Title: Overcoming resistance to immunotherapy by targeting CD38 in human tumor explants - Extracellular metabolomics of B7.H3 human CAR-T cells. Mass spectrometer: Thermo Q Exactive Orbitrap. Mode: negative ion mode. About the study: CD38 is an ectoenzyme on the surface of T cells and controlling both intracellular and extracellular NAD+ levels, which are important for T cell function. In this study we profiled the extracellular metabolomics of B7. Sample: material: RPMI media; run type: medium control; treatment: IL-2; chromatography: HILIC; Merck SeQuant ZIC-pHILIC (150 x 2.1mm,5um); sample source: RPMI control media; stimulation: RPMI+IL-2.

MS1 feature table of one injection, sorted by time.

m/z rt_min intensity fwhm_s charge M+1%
153.030 6.83 2.8e5 14 - -
306.057 6.89 3.2e5 15 - -
146.082 6.91 7.7e5 17 1 10
339.927 6.93 4.5e5 24 - -
141.017 6.95 1.5e6 5 - -
116.071 6.95 7.9e5 5 - -
236.004 6.95 3.9e5 38 - -
245.894 6.95 3.6e5 12 - -
102.056 6.95 2.9e5 23 - -
111.008 6.97 2.0e6 16 - -
209.949 6.97 1.2e6 14 1 11
243.899 6.97 7.3e5 14 - -
240.901 6.97 6.4e5 14 - -
357.937 7.01 3.5e5 22 1 24
231.943 7.03 2.9e5 15 - -
201.025 7.05 1.0e6 23 1 12
117.075 7.05 7.4e5 5 - -
254.015 7.07 1.7e6 43 - -
141.017 7.10 2.0e6 14 - -
341.119 7.10 4.5e5 8 - -
297.990 7.10 4.4e5 19 - -
123.902 7.10 3.1e5 37 - -
382.967 7.10 2.8e5 19 - -
364.037 7.12 1.1e6 9 - -
307.066 7.12 4.6e5 17 - -
320.062 7.14 2.2e6 6 - -
278.124 7.14 2.1e6 9 1 12
302.000 7.14 7.9e5 8 - -
188.092 7.14 6.7e5 10 - -
429.149 7.14 4.5e5 3 - -
228.986 7.14 3.2e5 13 - -
430.084 7.16 1.9e6 7 1 15
295.033 7.16 1.4e6 8 - -
302.051 7.16 1.4e6 7 - -
408.089 7.16 8.8e5 7 - -
201.113 7.16 5.6e5 8 - -
468.103 7.16 5.0e5 8 - -
177.040 7.16 5.0e5 10 - -
353.039 7.16 4.0e5 10 - -
270.046 7.16 3.6e5 7 - -
